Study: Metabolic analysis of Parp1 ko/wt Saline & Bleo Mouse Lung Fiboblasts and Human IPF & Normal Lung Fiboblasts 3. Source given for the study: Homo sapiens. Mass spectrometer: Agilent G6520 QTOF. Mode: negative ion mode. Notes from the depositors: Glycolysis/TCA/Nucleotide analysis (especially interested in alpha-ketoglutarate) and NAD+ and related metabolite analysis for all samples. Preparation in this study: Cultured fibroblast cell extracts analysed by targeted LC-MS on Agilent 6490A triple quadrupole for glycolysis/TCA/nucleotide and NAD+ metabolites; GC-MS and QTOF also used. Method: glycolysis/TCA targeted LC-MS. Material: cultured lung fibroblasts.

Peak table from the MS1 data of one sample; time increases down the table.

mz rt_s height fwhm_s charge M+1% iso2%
417.069 25 7.4e2 9 - - -
199.167 25 6.9e2 28 - - -
1080.022 25 4.9e2 8 - - -
286.908 26 8.2e2 11 - - -
173.957 26 5.9e2 22 - - -
225.080 26 5.8e2 8 - - -
210.930 27 1.1e3 6 - - -
274.051 27 9.1e2 45 - - -
336.901 27 6.5e2 18 - - -
332.918 27 5.3e2 8 - - -
277.046 27 5.1e2 6 - - -
305.021 28 8.0e2 5 - - -
211.062 28 5.5e2 26 - - -
234.008 28 5.0e2 10 - - -
116.974 31 9.2e2 8 - - -
235.182 31 7.8e2 14 - - -
994.027 31 5.4e2 7 - - -
380.989 32 5.1e2 19 - - -
181.001 32 4.6e2 9 - - -
435.080 33 1.1e3 21 - - -
265.145 33 5.1e2 47 - - -
336.895 36 5.2e2 13 - - -
330.922 38 8.3e2 10 - - -
312.908 38 7.8e2 51 - - -
195.033 38 4.9e2 6 - - -
257.922 38 4.9e2 17 - - -
234.004 39 6.5e2 22 - - -
177.040 39 6.1e2 8 - - -
982.306 40 7.2e2 4 - - -
269.244 40 6.7e2 6 - - -
984.985 40 6.7e2 9 - - -
325.016 40 5.7e2 20 - - -
136.934 42 6.2e2 10 - - -
380.993 42 5.1e2 13 - - -
388.821 43 4.6e2 20 - - -
417.071 44 6.9e2 15 - - -
257.928 45 5.2e2 13 - - -
92.929 45 4.9e2 13 - - -
725.518 45 4.7e2 9 - - -
968.998 46 9.0e2 37 - - -
